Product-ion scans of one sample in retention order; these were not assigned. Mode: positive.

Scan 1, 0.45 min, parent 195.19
strong (>30%): 135.0312 153.0709 163.1099 167.0135 177.0949
medium (5-30%): 107.1087 121.1557 125.1140 137.1467 139.0399 149.1524 151.1655 178.1221 180.1730
weak (<5%): 89.0844 109.0837 111.1510 123.1501 133.0296 152.0949 165.2030

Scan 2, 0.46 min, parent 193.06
strong (>30%): 133.0360 149.0988 151.0313 161.0786 165.1295 175.0334
medium (5-30%): 111.1011 119.0620 120.0559 121.1322 123.0915 125.0944 131.1138 134.1144 135.1611 137.0835 147.0993 150.0966 163.1301 164.1966 178.0492
weak (<5%): 105.0868 107.0846 157.0403 160.0920

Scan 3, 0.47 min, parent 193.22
strong (>30%): 133.0325 148.9222 161.0614 165.1179 175.0033
medium (5-30%): 119.1047 121.0848 123.1194 125.0012 131.0724 135.1356 137.0739 147.0594 151.0888 178.1002
weak (<5%): 111.0197 120.1463 157.1203

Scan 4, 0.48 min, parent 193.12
strong (>30%): 148.9905 161.0916 175.0248
medium (5-30%): 109.1256 119.1243 123.0333 131.1639 133.1045 137.1234 147.1089 151.1865 165.1887 178.1561
weak (<5%): 111.0677 121.0575 135.1480

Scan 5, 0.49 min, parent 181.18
strong (>30%): 121.0354 149.0781 153.1369 163.0623
medium (5-30%): 107.0967 123.0515 125.1165 135.1202 137.1484 139.0569 164.1344
weak (<5%): 93.1258 109.1133 111.0085 145.1218 166.2103

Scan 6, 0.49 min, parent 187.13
strong (>30%): 145.0703 155.1109 159.1051 169.1009
medium (5-30%): 127.0144 131.1563 141.0476 143.1137 151.1391 172.1080
weak (<5%): 105.1149 130.1518 142.0347 173.1474

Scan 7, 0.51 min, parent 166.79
strong (>30%): 106.9966 120.0533 125.1240 134.1102 135.0258 138.0571 139.0401 148.1535 149.1723
medium (5-30%): 78.9836 93.1211 94.9794 97.0784 98.0723 109.1045 111.0484 121.1308 123.0800 124.0918 137.0774 140.0323 151.0462 151.8089 153.1798 159.0939
weak (<5%): 68.9957 116.9195

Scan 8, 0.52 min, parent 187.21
strong (>30%): 145.0424 155.0715 159.0334 169.0719
medium (5-30%): 117.0942 127.0596 131.1341 141.1223 172.0174
weak (<5%): 103.1199 104.9820 123.1467 143.1370 151.1804 157.0217

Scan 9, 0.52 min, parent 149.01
strong (>30%): 121.0161
medium (5-30%): 119.0709 131.0013 133.0983
weak (<5%): 74.0810

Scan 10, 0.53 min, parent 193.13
strong (>30%): 133.1318 161.1145 165.1637 175.0330
medium (5-30%): 109.0609 119.0544 120.9933 123.1394 125.0412 131.1234 135.1434 137.1144 147.1259 149.0603 151.1038 178.1458
weak (<5%): 111.1177 164.2033

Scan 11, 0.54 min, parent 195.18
strong (>30%): 135.1023 153.0625 163.0657 167.0987 177.1526
medium (5-30%): 107.0671 121.1154 125.1439 133.0758 139.0823 149.1141 151.0192 159.1279 164.8729 178.1832 180.1452
weak (<5%): 89.0063 123.0353 152.0888

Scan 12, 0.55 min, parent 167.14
strong (>30%): 121.0520 125.0957 135.0562 137.0746 139.1596 149.0233
medium (5-30%): 95.0023 111.1428 131.0471 157.9896
weak (<5%): 91.1285 97.0130 113.0629 151.8933

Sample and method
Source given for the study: uncultured eukaryote
MS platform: LTQ XL
Preparation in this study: Seawater dissolved organic matter extracted on PPL resin, eluted with methanol; LTQ XL mass spectrometry.
Sample: setting: pier seawater; extract: PPL resin solid-phase extraction, methanol eluate; method: LTQ XL; material: marine dissolved organic matter from seawater
Data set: SIO Pierwater Marine DOM extract by PPL Resin
